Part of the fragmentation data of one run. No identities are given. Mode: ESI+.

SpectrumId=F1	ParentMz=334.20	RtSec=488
peak_mz	Abundance
190.1150	0.05
220.1003	0.04
221.0382	0.06
236.1006	0.13
260.1524	0.21
270.1251	0.04
272.2617	0.12
274.1658	0.19
288.1276	0.22
289.0674	0.05
290.1529	0.22
298.0782	0.15
299.0569	0.05
302.0726	0.05
306.0916	0.06
316.1273	1.00
317.1200	0.17

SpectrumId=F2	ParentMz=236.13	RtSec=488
peak_mz	Abundance
150.0809	0.07
173.9624	0.05
176.1319	0.05
176.9952	0.05
180.0037	0.06
190.0174	0.53
191.0352	0.05
192.0426	0.07
204.1203	0.04
208.0724	0.22
218.0644	1.00
219.2077	0.10

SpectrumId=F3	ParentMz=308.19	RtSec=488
peak_mz	Abundance
220.1376	0.05
244.1423	0.06
246.0301	0.05
248.0914	0.15
262.0637	0.15
263.1382	0.05
264.0669	0.06
272.1428	0.12
289.1541	0.20
290.2099	1.00
291.1189	0.14

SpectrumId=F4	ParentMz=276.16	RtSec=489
peak_mz	Abundance
150.9418	0.08
162.0918	0.04
190.1469	0.04
202.1508	0.05
204.0725	0.04
216.0561	0.09
217.0182	0.05
217.9749	0.05
230.1415	0.19
231.0723	0.05
232.1228	0.12
233.1675	0.04
234.1001	0.05
243.1466	0.05
248.0810	0.11
258.1056	1.00
259.0220	0.13
261.1599	0.07

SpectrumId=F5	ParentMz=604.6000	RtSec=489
peak_mz	Abundance
458.2778	0.04
489.0009	0.06
541.1061	0.04
541.9714	0.08
543.1994	0.06
544.0914	0.06
550.8309	0.06
558.2025	0.05
560.1658	0.26
561.2149	0.16
562.0555	0.04
568.0584	0.27
568.9422	0.17
572.0568	0.04
573.2676	0.06
576.2170	0.06
585.4072	0.04
586.2166	1.00
587.1667	0.78
588.3559	0.05
595.4971	0.09

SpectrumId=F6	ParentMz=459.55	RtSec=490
peak_mz	Abundance
361.0666	0.05
380.3689	0.04
395.2467	0.06
396.1880	0.07
397.2788	0.06
398.1919	0.08
399.1455	0.08
400.1845	0.05
406.1979	0.05
413.0966	0.08
414.0729	0.13
415.1112	0.17
416.2449	0.12
423.2354	0.14
424.1147	0.14
427.3345	0.05
428.2985	0.05
429.1668	0.04
431.1620	0.04
441.1432	1.00
442.1802	0.94
443.1380	0.09
450.3490	0.06

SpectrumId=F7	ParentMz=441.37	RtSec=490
peak_mz	Abundance
377.1388	0.06
379.1387	0.07
380.1217	0.05
381.1466	0.05
382.1667	0.06
394.9124	0.11
396.2675	0.07
397.1693	0.17
398.1618	0.11
405.1839	0.17
406.0989	0.08
423.1656	1.00
424.0998	0.53
432.5135	0.08

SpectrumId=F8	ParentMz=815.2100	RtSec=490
peak_mz	Abundance
269.2397	0.05
507.1495	0.04
591.2214	0.05
595.3447	0.05
611.0743	0.08
622.2148	0.04
629.3815	0.05
668.3161	0.04
671.2280	0.11
682.3098	0.06
695.3995	0.05
708.3872	0.06
709.2997	0.04
712.1058	0.06
713.9825	0.09
715.9520	0.05
717.0699	0.06
739.8772	0.05
753.1390	0.11
757.1060	0.09
757.7290	0.04
762.9415	0.10
768.6303	0.08
769.3457	0.05
770.1395	0.09
771.3141	0.16
774.5540	0.05
778.6118	0.07
779.2438	0.12
780.0199	0.05
785.9799	0.07
796.2138	0.12
797.0870	1.00
797.8336	0.18
805.8342	0.05
806.5875	0.06

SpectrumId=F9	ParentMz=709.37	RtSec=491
peak_mz	Abundance
531.0428	0.07
548.7037	0.04
603.1757	0.04
629.3588	0.05
632.4100	0.04
648.2735	0.05
665.2309	0.14
667.3514	0.05
673.2519	0.12
674.1183	0.15
677.9287	0.06
691.1044	1.00
692.1899	0.23
695.1669	0.06
699.9684	0.06

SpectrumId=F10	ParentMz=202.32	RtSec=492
peak_mz	Abundance
84.0117	0.08
109.9903	0.05
124.9932	0.05
128.0142	0.07
130.1622	0.06
142.0160	0.15
143.0759	0.19
144.8663	0.05
146.0604	0.15
155.9217	0.12
157.1792	0.07
157.9771	0.13
159.0694	0.11
160.0026	0.36
160.9632	0.15
170.0042	0.25
172.0597	0.06
172.9902	0.11
174.0182	0.27
175.1969	0.08
183.9665	1.00
185.0328	0.28
187.1387	0.21
187.9751	0.08
193.0664	0.07

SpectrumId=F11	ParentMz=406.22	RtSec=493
peak_mz	Abundance
344.1272	0.05
346.1659	0.07
360.1901	0.23
361.1646	0.06
362.2099	0.16
370.2001	0.18
371.0972	0.05
388.1983	1.00
389.2374	0.27
406.2198	0.16

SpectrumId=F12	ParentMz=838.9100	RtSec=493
peak_mz	Abundance
398.3319	0.09
454.2307	0.07
468.5052	0.05
511.2074	0.09
549.8740	0.05
591.5376	0.07
595.1915	0.09
632.5513	0.08
678.4020	0.06
684.8618	0.05
687.2257	0.05
694.4865	0.07
710.3257	0.30
710.8842	0.06
711.4734	0.11
736.2469	0.05
738.2847	0.08
759.9894	0.08
762.3191	0.06
776.3176	0.09
777.1195	0.07
785.2525	0.06
786.3115	0.07
789.9990	0.05
790.5825	0.06
794.3427	0.15
795.3297	0.10
801.5473	0.11
802.3032	0.25
806.1120	0.07
807.9384	0.10
816.2684	0.07
819.7801	0.10
820.3922	1.00
821.2390	0.50
829.5149	0.10

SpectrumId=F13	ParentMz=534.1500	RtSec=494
peak_mz	Abundance
406.2149	0.06
471.1919	0.05
472.3248	0.06
488.1189	0.07
489.2218	0.08
490.1663	0.14
497.1075	0.07
498.1705	0.15
498.9844	0.09
515.2452	0.30
516.1557	1.00
517.0706	0.22
524.9336	0.04

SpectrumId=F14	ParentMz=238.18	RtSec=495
peak_mz	Abundance
178.1406	1.00
192.0779	0.04
220.0676	0.30
221.0028	0.04

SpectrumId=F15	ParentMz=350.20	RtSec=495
peak_mz	Abundance
205.0830	0.11
206.0647	0.05
236.0510	0.04
250.0831	0.04
286.1093	0.06
288.2337	0.07
290.1849	0.11
303.1544	0.04
304.1763	0.22
305.1242	0.09
306.1980	0.19
307.0821	0.05
314.1331	0.10
314.9558	0.04
322.1892	0.07
331.2660	0.18
332.1271	1.00
333.0967	0.24
350.1948	0.14

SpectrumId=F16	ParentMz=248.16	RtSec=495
peak_mz	Abundance
161.1418	0.05
162.1023	0.04
185.0307	0.05
188.0896	0.04
192.1075	0.05
198.0709	0.95
202.0770	0.16
203.0431	0.05
204.1400	0.11
212.9855	0.04
220.0863	0.06
230.1030	1.00
231.0371	0.10

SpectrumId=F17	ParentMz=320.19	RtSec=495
peak_mz	Abundance
246.1237	0.05
258.1299	0.07
260.1359	0.17
274.1655	0.23
276.2047	0.20
284.0965	0.09
285.1564	0.05
288.2198	0.04
292.2105	0.06
302.1503	1.00
303.1074	0.14
310.8478	0.05

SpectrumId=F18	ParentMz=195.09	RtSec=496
peak_mz	Abundance
137.9944	1.00
150.9570	0.05
167.0074	0.14
176.0262	0.04
177.0185	0.27
177.9775	0.05
179.1460	0.05

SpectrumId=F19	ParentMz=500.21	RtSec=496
peak_mz	Abundance
436.1932	0.04
438.2923	0.05
446.2722	0.04
447.2255	0.05
454.1397	0.06
456.2811	0.19
464.0957	0.19
464.9526	0.11
468.5277	0.05
482.1021	1.00
483.0710	0.35
490.7067	0.07
491.7340	0.04

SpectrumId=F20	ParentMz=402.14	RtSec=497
peak_mz	Abundance
194.0363	0.15
240.0952	0.07
340.2693	0.08
342.2179	0.07
356.1437	0.13
357.1078	0.06
358.2436	0.18
366.1135	0.08
383.2472	0.12
384.1688	1.00
385.1038	0.13

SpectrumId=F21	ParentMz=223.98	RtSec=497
peak_mz	Abundance
94.9930	0.08
121.0107	0.06
121.9888	0.06
123.9875	0.12
126.0827	0.21
149.9930	0.05
153.9848	0.14
163.0563	0.14
164.1022	0.12
165.0253	0.06
166.0790	0.04
167.9751	0.04
176.9632	0.12
177.9908	0.15
179.1032	0.09
180.0523	0.09
181.0533	0.06
182.0605	0.18
193.0791	0.07
196.0557	0.14
205.0335	0.68
206.1454	1.00
207.0725	0.15

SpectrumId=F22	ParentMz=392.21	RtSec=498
peak_mz	Abundance
330.2280	0.13
332.1055	0.05
334.1947	0.09
346.1802	0.34
347.1501	0.05
348.1493	0.32
349.1793	0.05
356.2074	0.07
374.1431	1.00
375.1647	0.15
392.2131	0.18

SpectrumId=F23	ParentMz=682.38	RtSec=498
peak_mz	Abundance
459.3701	0.04
504.2484	0.04
576.3105	0.04
577.4379	0.06
578.1601	0.05
584.2249	0.05
611.3035	0.07
623.1932	0.06
630.9760	0.04
636.0923	0.08
638.2768	0.23
646.1017	0.16
646.9631	0.18
660.5980	0.09
663.4471	0.17
664.2155	1.00
665.0746	0.33
666.3647	0.05

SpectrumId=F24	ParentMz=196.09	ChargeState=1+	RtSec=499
peak_mz	Abundance
137.9599	1.00
138.9841	0.14
178.0815	0.05

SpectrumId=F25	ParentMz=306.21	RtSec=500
peak_mz	Abundance
220.1245	0.10
244.1277	0.10
246.1707	0.07
260.1084	0.19
262.1358	1.00
270.1499	0.10
274.0663	0.06
287.0913	0.07
288.1841	0.91
289.1042	0.18

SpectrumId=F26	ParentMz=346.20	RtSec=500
peak_mz	Abundance
248.1024	0.21
249.2276	0.05
256.1254	0.05
272.0182	0.07
282.0045	0.05
284.1563	0.08
286.1122	0.05
300.1968	0.19
301.2065	0.09
302.1694	0.16
310.2397	0.12
311.1725	0.04
318.1796	0.09
327.1624	0.08
328.1727	1.00
329.1015	0.30
337.0128	0.05
346.2049	0.33

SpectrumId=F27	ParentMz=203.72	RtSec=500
peak_mz	Abundance
59.9200	0.05
118.1209	0.05
123.0558	0.04
125.9874	0.29
127.1074	0.05
129.9521	0.06
134.0740	0.12
137.9004	0.07
143.0611	0.10
147.0919	0.13
148.0642	0.07
157.1307	0.12
158.0536	0.11
159.0818	0.15
160.0248	0.13
161.0772	0.18
168.0164	0.10
174.0297	0.11
175.1081	0.33
176.0068	0.54
185.0240	0.40
185.9532	1.00
187.1779	0.06
188.0780	0.09
189.0653	0.15

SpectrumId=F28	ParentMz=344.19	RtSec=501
peak_mz	Abundance
212.1545	0.05
254.1966	0.06
280.1431	0.05
282.0667	0.08
283.1740	0.06
284.0428	0.06
298.0622	0.15
299.0117	0.05
300.1206	0.14
308.1985	0.09
316.2329	0.10
325.2875	0.11
326.1498	1.00
327.1086	0.24

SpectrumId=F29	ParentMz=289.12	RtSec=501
peak_mz	Abundance
243.1462	0.05
253.1685	0.13
270.1590	0.15
271.0591	1.00

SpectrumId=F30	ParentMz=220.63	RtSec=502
peak_mz	Abundance
114.0077	0.04
134.1705	0.07
135.0228	0.14
160.9855	0.07
173.9713	0.10
175.0832	0.08
176.0877	0.08
177.0239	0.26
178.0306	0.11
179.1163	0.06
179.9888	0.05
191.1304	0.05
192.0367	0.08
192.9709	0.07
202.0737	0.58
203.0651	1.00
204.0724	0.10
204.9759	0.06

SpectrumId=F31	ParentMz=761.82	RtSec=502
peak_mz	Abundance
519.9945	0.06
526.7637	0.05
551.0910	0.05
570.3104	0.04
616.3861	0.06
634.2851	0.04
697.0266	0.06
700.3425	0.07
701.2039	0.04
707.3298	0.05
708.5018	0.07
712.0948	0.04
716.0071	0.06
717.1592	0.23
718.0200	0.05
725.1394	0.19
726.4617	0.10
729.1086	0.07
729.7375	0.04
742.8006	0.13
743.3258	1.00
744.1381	0.42
747.3067	0.05

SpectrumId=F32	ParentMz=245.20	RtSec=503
peak_mz	Abundance
113.8970	1.00
168.1180	0.14
185.1038	0.04
186.0515	0.45
199.0640	0.06
210.1634	0.12
226.9814	0.27
228.1374	0.38

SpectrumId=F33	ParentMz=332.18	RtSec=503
peak_mz	Abundance
201.0435	0.08
246.1386	0.04
252.1989	0.05
268.0417	0.05
270.0533	0.07
272.1424	0.19
274.0599	0.09
286.1233	0.26
287.1765	0.06
288.1446	0.15
296.0991	0.14
297.0122	0.05
304.2243	0.07
314.1622	1.00
315.1358	0.27
323.1639	0.05

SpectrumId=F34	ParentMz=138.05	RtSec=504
peak_mz	Abundance
55.9313	0.05
68.9514	0.20
95.0750	0.12
95.9984	0.93
96.9752	0.09
109.9252	1.00
110.9259	0.15
119.8403	0.56
120.9906	0.10
122.9993	0.04

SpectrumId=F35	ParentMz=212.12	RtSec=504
peak_mz	Abundance
93.9218	0.92
118.9550	0.98
152.1098	0.43
166.1956	0.06
194.0501	0.60
194.9926	1.00

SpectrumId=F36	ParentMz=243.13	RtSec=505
peak_mz	Abundance
197.0198	0.47
200.1281	0.06
215.1425	0.05
225.0891	1.00
226.0649	0.04
233.9973	0.04

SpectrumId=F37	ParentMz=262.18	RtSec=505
peak_mz	Abundance
148.0784	0.04
160.0643	0.05
174.9988	0.07
188.0531	0.06
189.0206	0.04
190.0339	0.08
200.9921	0.04
202.0640	0.10
203.0392	0.05
205.8722	0.04
216.1567	0.21
217.0995	0.08
218.1608	0.14
219.1774	0.05
220.0270	0.11
226.0606	0.10
234.0033	0.08
244.1048	1.00
245.0416	0.16
247.1486	0.05

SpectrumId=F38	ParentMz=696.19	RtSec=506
peak_mz	Abundance
520.1642	0.05
557.3420	0.05
580.5071	0.06
598.1144	0.04
606.4348	0.05
624.0014	0.06
628.7346	0.04
634.4476	0.06
642.4721	0.04
651.3784	0.09
652.0797	0.26
659.4194	0.07
660.1783	0.24
677.2618	0.33
678.2161	1.00
679.0820	0.10
686.7892	0.07
687.5750	0.06

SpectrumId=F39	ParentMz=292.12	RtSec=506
peak_mz	Abundance
190.0554	0.04
192.1748	0.13
204.1893	0.04
218.1082	0.12
220.0174	0.04
230.1219	0.05
231.1831	0.04
232.1764	0.06
245.0796	0.06
246.1624	0.21
247.2223	0.05
248.1771	0.10
256.1797	0.07
260.2208	0.04
261.1240	0.06
262.1918	0.05
264.0765	0.13
273.1411	0.32
274.1610	1.00
275.0296	0.10

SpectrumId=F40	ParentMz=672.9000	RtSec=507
peak_mz	Abundance
385.0695	0.04
555.3165	0.04
556.1808	0.06
593.1266	0.04
598.7556	0.04
608.1938	0.04
610.2271	0.15
611.1042	0.11
611.9073	0.04
618.2608	0.05
619.0806	0.05
623.2763	0.06
626.2908	0.07
627.2571	0.08
628.1164	0.18
629.2222	0.13
636.2124	0.12
637.0176	0.14
640.1600	0.07
654.1985	1.00
655.0944	0.78
656.4173	0.05

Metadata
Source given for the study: Coral reef sea water
Instrument: 7T LTQ FT Ultra, Thermo Fisher Scientific
Sample: treatment: off reef seawater; setting: near-shore hard bottom reef; method: reverse phase LC, positive ESI, FT-ICR; material: seawater dissolved organic matter extract
Title: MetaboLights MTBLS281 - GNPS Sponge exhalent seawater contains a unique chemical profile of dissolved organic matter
